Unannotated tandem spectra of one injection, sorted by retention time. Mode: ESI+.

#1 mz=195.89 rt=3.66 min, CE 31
154.16 40
163.91 999
177.07 64
178.05 110

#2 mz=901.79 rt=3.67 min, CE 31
625.87 145
626.69 110
723.58 295
752.01 548
752.84 160
775.81 328
779.21 129
785.20 999
786.67 218
813.38 170
815.19 184
843.50 251
846.66 134
851.25 165
860.32 319
871.96 142
872.61 627
886.99 108

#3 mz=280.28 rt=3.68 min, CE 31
207.22 58
219.21 54
234.22 999
235.24 163
236.19 70

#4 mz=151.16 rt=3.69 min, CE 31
107.09 775
108.05 61
109.12 150
122.16 167
123.07 473
124.18 75
130.17 63
131.10 684
132.10 999
133.10 531
134.20 110
149.16 70
151.21 97

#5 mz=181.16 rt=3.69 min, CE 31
132.11 33
133.11 638
134.12 999
135.10 261
149.02 83
161.99 42
163.00 31

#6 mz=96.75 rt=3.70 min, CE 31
55.24 141
67.26 163
68.10 65
69.13 999
79.13 779
80.13 105

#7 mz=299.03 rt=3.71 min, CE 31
150.22 999

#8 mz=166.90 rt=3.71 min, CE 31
107.21 57
120.09 999
121.11 250
123.18 82
125.08 75
134.31 65
134.98 524
138.06 169
139.12 126
148.06 76
149.07 395
150.09 389

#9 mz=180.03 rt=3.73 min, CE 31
119.12 34
121.10 52
132.21 120
133.14 393
134.14 293
135.20 41
161.14 245
163.04 999

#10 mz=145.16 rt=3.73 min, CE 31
85.09 999
86.16 60
99.16 33
103.13 57
127.04 508

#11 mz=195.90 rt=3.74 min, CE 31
137.08 38
149.06 76
151.02 34
154.13 74
163.90 999
167.07 33
177.04 130
178.04 114
179.06 99

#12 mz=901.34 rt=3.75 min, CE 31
535.52 142
584.54 131
592.76 146
641.15 129
649.67 273
699.98 151
726.54 458
735.47 144
783.14 202
792.12 429
824.32 135
840.17 138
848.36 161
859.99 519
863.68 999
867.28 364
869.91 145
886.31 164

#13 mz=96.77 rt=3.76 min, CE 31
55.07 972
68.11 211
69.17 999
76.06 90
79.14 933
82.04 83
97.01 418

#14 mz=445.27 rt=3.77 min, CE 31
229.52 41
251.58 79
273.54 57
295.44 61
392.73 35
428.21 999
436.68 358

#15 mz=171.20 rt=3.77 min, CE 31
72.04 130
89.08 999
153.07 39

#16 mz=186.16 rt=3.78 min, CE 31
110.10 999
111.11 95
123.14 157
126.12 122
139.13 126
140.18 102
141.13 79
143.04 65
149.20 70
151.18 107
152.96 80
154.06 160
157.02 213
158.12 86
167.09 799
168.19 471
169.02 737
170.06 86

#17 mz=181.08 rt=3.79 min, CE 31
132.14 38
133.14 609
134.13 999
135.08 189
148.96 112
162.05 38
163.09 42

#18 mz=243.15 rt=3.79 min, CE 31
172.09 999
173.14 103
198.09 750
199.18 115
200.08 699
201.10 111
216.09 175
225.94 292
227.06 41
243.09 190

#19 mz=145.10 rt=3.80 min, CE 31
85.11 999
86.15 60
99.15 40
103.16 48
127.03 482

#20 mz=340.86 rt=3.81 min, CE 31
156.13 62
171.15 999
212.16 34
295.00 32
310.13 133
311.19 53
322.19 61
323.15 71

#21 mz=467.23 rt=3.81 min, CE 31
221.15 40
229.65 87
251.42 94
273.54 120
295.48 60
317.53 45
414.81 48
436.77 60
450.21 999
458.66 226

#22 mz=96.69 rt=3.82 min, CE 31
55.18 811
67.27 414
68.25 354
69.20 999
79.07 778

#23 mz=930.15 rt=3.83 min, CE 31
374.07 786
445.25 131
455.21 136
461.21 146
473.13 999
474.24 392
532.38 137
542.13 320
560.19 776
561.26 227
789.94 181
811.87 215
855.59 224
864.43 977
868.84 931
901.82 158
911.71 681
912.71 342

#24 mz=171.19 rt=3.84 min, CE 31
72.03 118
89.07 999
124.19 42
125.16 89
135.17 39
152.11 31
153.04 102

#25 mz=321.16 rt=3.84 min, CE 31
244.06 126
261.07 49
262.08 236
263.14 32
275.10 126
279.07 245
280.16 37
303.07 999
304.09 282

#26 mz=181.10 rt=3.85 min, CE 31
132.11 33
133.16 642
134.13 999
135.14 206
149.05 105
162.04 38
163.08 43

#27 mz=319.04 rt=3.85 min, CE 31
141.19 104
167.18 119
258.60 70
259.66 115
260.26 100
263.26 92
272.17 340
273.24 94
277.11 999
278.16 221
286.11 126
287.20 62
288.19 63
299.10 68
300.19 702
301.28 327
302.22 225
303.22 69

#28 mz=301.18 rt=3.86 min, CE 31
133.12 802
134.14 999
270.23 37
271.19 125

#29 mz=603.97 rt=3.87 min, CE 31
272.20 49
299.88 30
301.07 397
302.06 999
303.06 559
304.32 31

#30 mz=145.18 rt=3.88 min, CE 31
85.11 999
86.17 55
99.05 34
103.09 48
127.04 511

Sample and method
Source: Rattus norvegicus
MS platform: Thermo Q Exactive Orbitrap
Method: positive mode, reversed phase C18-PFP
Material: brain tissue
Run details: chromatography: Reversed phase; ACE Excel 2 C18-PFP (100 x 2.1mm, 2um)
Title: Cocaine administration and withdrawal
Repository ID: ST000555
